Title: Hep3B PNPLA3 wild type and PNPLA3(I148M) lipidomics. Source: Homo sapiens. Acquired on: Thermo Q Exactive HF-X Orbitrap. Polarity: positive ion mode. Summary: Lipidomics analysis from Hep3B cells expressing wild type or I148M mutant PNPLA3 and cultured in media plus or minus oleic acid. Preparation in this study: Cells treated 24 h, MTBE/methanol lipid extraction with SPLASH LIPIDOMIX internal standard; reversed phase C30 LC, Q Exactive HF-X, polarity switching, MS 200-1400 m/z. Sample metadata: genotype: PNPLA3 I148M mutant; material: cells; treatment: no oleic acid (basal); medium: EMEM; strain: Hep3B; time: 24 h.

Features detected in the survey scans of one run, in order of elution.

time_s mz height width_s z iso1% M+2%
724 1522.082 1.1e6 9 - - -
724 788.598 9.4e5 10 - - -
724 1564.128 8.8e5 10 - - -
724 684.203 8.6e5 26 - - -
724 527.434 7.1e5 23 - - -
724 686.202 5.7e5 12 - - -
725 823.604 6.8e6 17 - - -
725 714.659 1.4e6 11 - - -
725 1306.063 1.4e6 8 1 110 -
725 668.617 1.2e6 25 - - -
725 1344.078 1.0e6 8 1 95 -
725 1313.108 7.9e5 7 1 80 -
725 703.541 6.0e5 25 - - -
725 1486.080 5.5e5 6 - - -
726 820.609 8.1e5 9 - - -
726 1124.977 6.3e5 6 - - -
726 730.682 5.8e5 20 - - -
727 264.269 4.2e6 6 1 19 -
727 502.498 3.5e6 6 1 35 -
727 576.475 2.8e6 7 1 29 -
727 1076.032 1.8e6 4 1 58 -
727 776.518 1.8e6 5 1 49 -
727 1501.102 1.1e6 16 1 53 -
727 282.279 9.1e5 7 - - -
727 1523.087 8.1e5 7 - - -
727 1332.081 6.4e5 6 - - -
727 613.519 4.2e6 8 1 41 -
727 582.557 2.2e6 8 1 49 -
727 890.656 9.7e5 7 1 74 -
727 639.534 8.8e5 10 - - -
727 790.607 7.0e5 12 - - -
727 802.534 6.5e5 11 - - -
727 760.631 5.2e5 4 - - -
727 759.614 5.1e5 13 - - -
728 565.519 6.8e5 10 - - -
728 849.620 5.7e5 18 - - -
728 719.649 5.4e5 17 - - -
729 864.575 1.3e6 10 1 59 -
729 1078.726 8.0e5 8 1 70 -
730 665.655 1.9e6 29 - - -
730 852.508 5.6e5 7 - - -
731 591.535 2.0e6 16 - - -
731 918.606 1.4e6 6 1 73 30
731 665.598 1.3e6 32 - - -
731 804.551 1.2e6 25 1 43 -
731 702.651 1.0e6 30 - - -
731 313.321 7.5e5 17 - - -
731 468.389 7.1e5 19 - - -
731 693.686 6.7e5 10 - - -
731 767.628 5.2e5 17 - - -
732 641.550 1.0e6 6 1 54 -
732 214.391 8.1e5 5 - - -
732 747.653 6.7e5 9 - - -
733 686.627 4.1e6 30 1 32 -
733 836.544 3.7e6 13 - - -
733 274.274 1.8e6 20 - - -
733 526.431 1.7e6 34 - - -
733 657.593 1.3e6 13 - - -
733 848.617 1.1e6 36 - - -
733 628.499 9.1e5 29 - - -
733 860.541 6.9e5 13 1 56 -
733 858.522 6.5e5 7 - - -
733 419.315 5.2e5 13 - - -
734 681.650 5.1e6 26 - - -
734 776.545 2.8e6 13 1 53 -
734 745.656 1.5e6 17 - - -
734 482.405 1.3e6 37 - - -
734 723.511 8.2e5 14 - - -
734 246.101 7.8e5 27 - - -
734 592.538 7.7e5 18 - - -
734 438.379 6.3e5 14 - - -
734 683.657 6.0e5 21 - - -
734 667.614 1.7e6 27 - - -
734 658.510 1.5e6 64 - - -
734 683.608 1.4e6 26 1 56 -
734 540.447 1.1e6 38 1 34 -
734 724.605 1.0e6 13 - - -
734 617.550 5.3e5 11 - - -
735 886.632 1.9e6 14 1 69 19
735 707.605 9.5e5 19 1 62 -
735 512.416 9.2e5 30 - - -
735 688.521 7.6e5 32 - - -
736 844.584 2.5e6 8 1 57 -
736 713.656 2.4e6 11 - - -
736 614.484 1.9e6 40 - - -
736 666.659 1.0e6 21 - - -
736 699.603 9.4e5 27 - - -
736 608.525 6.8e5 6 - - -
736 613.480 6.2e5 5 - - -
737 820.580 2.2e6 13 1 52 -
737 570.457 2.0e6 30 - - -
737 729.661 1.2e6 16 - - -
737 704.631 5.5e5 19 - - -
738 682.653 2.4e6 29 - - -
738 723.601 1.6e6 23 - - -
738 742.574 1.1e6 14 1 47 -
738 227.070 1.1e6 62 - - -
738 666.602 5.5e5 18 - - -
738 862.553 5.1e5 9 - - -
739 728.520 6.1e5 25 - - -
740 832.582 6.7e6 28 1 50 -
740 496.421 8.3e5 31 - - -
740 823.544 7.1e5 8 - - -
740 700.527 5.3e5 6 - - -
741 584.473 9.8e5 35 - - -
741 718.645 9.2e5 32 - - -
741 828.622 8.6e5 27 1 55 -
741 848.555 8.2e5 9 - - -
742 768.590 7.2e6 11 1 54 12
742 784.620 2.0e6 10 - - -
742 810.637 1.5e6 9 - - -
742 589.519 7.2e5 8 - - -
742 704.555 6.2e5 12 - - -
742 700.606 5.3e5 14 - - -
743 586.517 1.6e6 5 1 36 -
743 882.599 1.1e6 5 - - -
743 600.468 1.1e6 34 - - -
743 577.519 1.0e6 15 - - -
743 615.487 8.8e5 21 - - -
743 791.537 6.8e5 3 - - -
743 452.395 5.3e5 19 - - -
743 718.574 5.6e6 18 1 50 -
743 856.582 3.8e6 6 1 48 -
743 564.535 3.8e6 7 1 40 -
743 858.596 2.1e6 7 1 37 -
743 820.620 8.0e5 5 - - -
744 546.524 4.3e6 7 1 34 -
744 932.622 3.9e6 6 1 55 -
744 655.566 3.5e6 7 1 45 -
744 744.589 1.7e6 13 - - -
744 824.541 6.0e5 12 - - -
745 795.570 5.6e6 23 - - -
745 772.526 2.3e6 10 1 64 -
745 915.594 1.9e6 3 - - -
746 1518.144 3.9e6 10 1 70 -
746 734.691 2.5e6 7 - - -
746 1502.116 2.4e6 7 1 109 48
746 1544.157 2.4e6 23 1 83 -
746 1568.161 2.4e6 7 1 125 -
746 632.525 1.8e6 5 1 55 -
746 1476.100 1.8e6 6 - - -
746 1465.167 1.7e6 4 - - -
746 757.622 1.4e6 7 - - -
746 1490.114 1.4e6 5 - - -
746 902.815 1.3e6 7 - - -
747 1570.178 5.4e6 4 1 42 -
747 1594.180 2.1e6 7 1 87 106
747 729.773 2.0e6 8 - - -
747 741.441 2.0e6 7 - - -
747 1517.132 1.7e6 4 - - -
748 740.427 4.8e6 8 - - -
748 728.782 4.7e6 8 - - -
748 734.199 2.8e6 5 - - -
748 1125.849 2.2e6 4 - - -
748 1493.132 9.6e5 4 - - -
749 1139.358 1.7e6 3 - - -
749 759.068 1.7e6 7 - - -
750 1572.186 1.2e6 6 - - -
750 760.433 4.4e6 16 - - -
750 1526.115 3.8e6 8 1 85 -
750 1518.644 3.0e6 5 - - -
750 889.580 2.5e6 6 1 49 -
751 1138.856 2.2e6 6 - - -
752 864.638 1.6e6 10 - - -
752 1887.942 1.5e6 6 - - -
752 1533.159 1.5e6 13 - - -
754 1900.453 2.0e6 6 1 131 -
755 651.535 4.8e6 8 1 36 -
755 767.775 4.0e6 9 - - -
755 755.476 3.9e6 10 - - -
755 1151.866 2.8e6 16 - - -
755 1579.151 2.7e6 9 1 70 -
755 729.606 1.5e6 6 - - -
755 302.793 1.5e6 16 - - -
756 760.956 4.8e6 7 - - -
756 214.388 4.5e6 20 - - -
756 1532.153 4.3e6 11 - - -
756 760.184 4.0e6 11 - - -
756 824.616 2.2e6 29 - - -
756 796.572 1.9e6 4 - - -
757 728.604 2.7e6 10 - - -
757 779.559 2.2e6 13 2 80 -
757 783.638 1.4e6 8 - - -
758 760.713 5.3e6 12 - - -
758 760.411 3.5e6 21 - - -
758 1545.159 2.6e6 14 - - -
758 313.273 2.5e6 9 - - -
759 910.647 6.5e6 7 1 54 -
759 772.076 3.1e6 13 - - -
759 1151.365 2.5e6 15 - - -
759 1531.650 2.4e6 13 1 100 -
759 760.344 1.3e6 4 - - -
760 1542.145 3.2e6 16 1 107 -
760 551.503 2.8e6 8 - - -
760 936.663 1.4e6 10 - - -
761 760.690 6.5e6 5 - - -
761 798.540 2.8e6 30 - - -
762 840.575 6.5e6 10 1 58 -
762 809.587 5.0e6 16 - - -
762 815.563 1.8e6 9 - - -
763 804.622 1.3e6 10 - - -
763 820.585 6.6e6 8 1 62 19
763 1573.196 4.2e6 14 1 49 -
763 606.553 2.0e6 8 - - -
763 1452.100 1.5e6 17 - - -
764 882.606 3.7e6 9 1 41 -
764 750.543 3.6e6 9 - - -
765 1436.068 6.6e6 6 1 85 43
766 766.749 6.7e6 16 - - -
766 1572.192 4.1e6 17 - - -
766 780.193 2.8e6 16 - - -
766 1453.105 2.1e6 11 - - -
766 759.628 1.9e6 12 - - -
766 1533.157 1.7e6 12 - - -
766 1526.115 1.5e6 9 1 119 -
766 1500.099 1.4e6 9 - - -
767 740.519 4.0e6 11 1 50 -
767 1000.901 2.8e6 6 1 65 -
768 760.690 3.8e6 9 - - -
768 920.621 1.3e6 5 - - -
769 766.536 4.7e6 9 1 63 -
769 786.191 9.3e5 5 - - -
770 1488.098 6.1e6 9 1 103 45
770 1531.151 5.4e6 11 - - -
770 1596.195 2.7e6 12 1 92 -
770 793.086 2.6e6 12 - - -
770 794.103 1.4e6 12 - - -
770 738.651 1.3e6 8 - - -
770 732.590 6.7e5 9 - - -
771 963.906 6.6e6 7 1 66 17
771 1570.179 4.7e6 11 1 86 -
771 665.656 1.4e6 4 - - -
771 643.566 1.4e6 4 - - -
771 1517.133 9.7e5 7 - - -
771 683.607 9.5e5 6 - - -
772 866.589 3.7e6 7 1 49 -
772 537.535 1.3e6 8 - - -
773 832.581 4.3e6 8 - - -
773 817.388 1.6e6 7 - - -
773 706.571 1.1e6 5 - - -
773 864.575 1.0e6 3 - - -
774 1486.085 5.3e6 7 1 94 -
774 803.898 1.7e6 5 - - -
775 734.530 9.0e5 13 - - -
775 1502.116 2.4e6 11 - - -
776 768.425 1.6e6 8 - - -
777 1578.147 6.9e6 11 1 101 76
777 579.535 4.8e6 8 1 35 -
777 768.149 1.6e6 5 - - -
777 908.621 1.2e6 13 - - -
778 1503.119 2.6e6 12 - - -
778 1006.861 1.8e6 9 - - -
778 1928.893 1.5e6 10 - - -
779 1516.127 1.8e6 24 - - -
779 1916.388 1.2e6 5 2 138 -
779 852.506 1.0e6 11 - - -
780 768.619 6.2e6 9 1 49 -
780 762.360 4.9e6 6 1 46 -
780 1558.088 4.8e6 9 1 97 59
780 774.822 4.5e6 6 1 47 -
780 1919.876 1.6e6 11 2 245 -
780 1005.857 1.5e6 17 - - -
780 1605.165 1.1e6 11 - - -
781 806.505 2.1e6 12 1 43 -
781 1932.373 1.7e6 5 1 69 -
781 761.669 1.5e6 6 - - -
781 1933.885 1.5e6 8 - - -
781 341.305 1.5e6 7 - - -
781 1930.879 1.5e6 4 1 146 -
781 534.524 1.3e6 9 - - -
781 552.535 8.7e5 7 - - -
782 821.589 1.3e6 9 - - -
782 790.610 1.0e6 7 - - -
782 1562.115 6.0e6 8 1 92 50
782 1545.113 1.2e6 6 - - -
782 1550.113 1.1e6 13 1 118 -
782 755.480 9.7e5 13 - - -
782 1604.163 9.2e5 16 - - -
782 1584.111 6.7e5 9 - - -
783 1581.163 2.1e6 19 1 53 -
783 540.535 1.3e6 5 - - -
783 767.770 8.9e5 12 - - -
783 732.612 6.4e5 10 - - -
784 777.564 2.8e6 7 1 35 -
784 653.550 2.6e6 7 1 62 -
784 816.549 1.7e6 4 - - -
784 1576.138 1.0e6 7 - - -
784 732.589 1.0e6 12 - - -
784 783.637 9.5e5 17 - - -
784 1283.819 8.5e5 5 - - -
784 740.521 7.3e5 19 - - -
784 1543.143 6.5e5 7 - - -
785 684.556 6.7e6 8 1 55 16
785 663.496 1.3e6 4 1 53 -
785 858.598 1.2e6 11 1 49 -
785 679.469 8.7e5 4 - - -
785 864.637 7.2e5 6 - - -
785 815.562 6.2e5 10 - - -
786 832.582 5.1e6 10 1 55 -
786 537.535 1.4e6 15 - - -
786 641.514 1.2e6 4 - - -
786 1423.071 6.5e5 4 - - -
786 888.648 5.5e5 9 - - -
787 706.538 3.5e6 54 - - -
787 792.566 2.4e6 14 - - -
787 798.541 2.4e6 25 1 62 29
787 760.458 8.0e5 7 - - -
787 1542.145 7.8e5 15 - - -
787 822.596 5.6e5 4 - - -
788 733.621 5.3e6 12 1 42 -
788 760.520 2.4e6 13 - - -
788 786.532 2.4e6 19 - - -
788 550.628 1.8e6 11 1 48 -
788 1548.184 1.3e6 13 - - -
788 805.625 9.3e5 18 - - -
788 689.513 7.8e5 6 - - -
788 876.569 7.7e5 6 - - -
788 313.321 6.3e5 6 - - -
789 1546.180 2.3e6 16 - - -
789 1573.199 1.8e6 14 - - -
789 703.574 1.1e6 43 - - -
789 1596.191 9.2e5 11 1 75 -
789 848.556 7.7e5 8 - - -
789 816.576 1.7e6 30 1 54 -
789 793.092 1.3e6 6 - - -
789 781.180 8.0e5 10 - - -
790 282.279 1.4e6 8 - - -
791 1514.112 1.5e6 10 1 62 -
791 804.622 1.2e6 29 - - -
791 787.535 1.1e6 16 - - -
791 1574.204 6.9e5 17 - - -
791 1283.821 5.9e5 5 - - -
792 753.549 4.9e6 8 1 40 12
792 313.273 4.6e6 8 1 32 -
792 1531.150 4.1e6 9 1 64 21
792 551.503 3.0e6 6 1 35 -
792 566.550 1.5e6 9 1 55 -
792 786.735 8.2e5 18 - - -
792 1335.851 7.9e5 9 1 92 -
792 738.650 7.4e5 10 - - -
792 1476.110 6.4e5 10 - - -
793 766.536 6.9e6 10 1 44 -
793 1488.100 4.6e6 6 1 84 46
793 786.667 3.5e6 8 1 48 -
793 786.686 3.3e6 21 - - -
793 1504.131 3.1e6 9 1 107 56
793 769.526 1.0e6 6 - - -
793 882.606 7.9e5 4 - - -
793 1526.116 6.7e5 9 - - -
793 1479.118 6.4e5 14 - - -
794 752.560 1.1e6 10 - - -
794 1518.145 9.1e5 10 1 70 -
794 1553.132 7.5e5 14 - - -
795 790.614 1.8e6 18 - - -
795 786.999 8.1e5 12 - - -
795 1541.140 5.8e5 8 - - -
795 870.553 5.7e5 21 - - -
795 1565.156 5.2e5 6 - - -
795 769.596 5.2e5 13 - - -
795 760.964 5.0e5 4 - - -
796 824.557 2.6e6 19 1 54 22
796 786.515 2.4e6 25 1 59 53
796 787.689 1.6e6 22 - - -
796 1148.765 1.6e6 8 1 74 -
796 1482.903 1.4e6 6 1 83 58
796 944.558 6.3e5 11 - - -
796 615.487 6.1e5 14 - - -
796 786.758 5.0e5 6 - - -
797 840.575 1.8e6 14 1 52 -
797 786.467 6.1e5 15 - - -
797 785.086 6.0e5 11 - - -
797 1568.159 5.9e5 11 - - -
797 809.650 3.2e6 18 1 43 23
797 779.565 1.8e6 11 - - -
797 892.600 1.2e6 7 - - -
797 781.180 7.9e5 7 - - -
797 341.305 7.3e5 10 - - -
797 796.075 5.4e5 8 - - -
798 631.566 5.5e6 7 1 46 12
798 830.638 2.1e6 17 1 57 -
798 780.190 1.5e6 9 - - -
798 793.089 1.4e6 10 - - -
798 794.106 7.9e5 19 - - -
798 913.578 7.3e5 5 - - -
798 761.508 7.2e5 7 - - -
798 809.084 5.9e5 5 - - -
798 755.480 5.3e5 7 - - -
799 908.622 4.8e6 7 1 54 18
799 819.608 1.8e6 15 - - -
799 829.679 6.5e5 14 1 64 -
799 850.558 6.1e5 14 1 74 -
800 891.596 1.7e6 7 - - -
801 1279.825 3.1e6 6 1 67 30
801 527.434 7.3e5 87 - - -
801 918.541 5.5e5 14 - - -
802 800.546 5.9e5 12 - - -
803 818.605 3.3e6 16 - - -
803 1323.043 1.4e6 6 1 79 -
803 1349.060 1.3e6 11 1 84 56
804 798.598 3.6e6 33 - - -
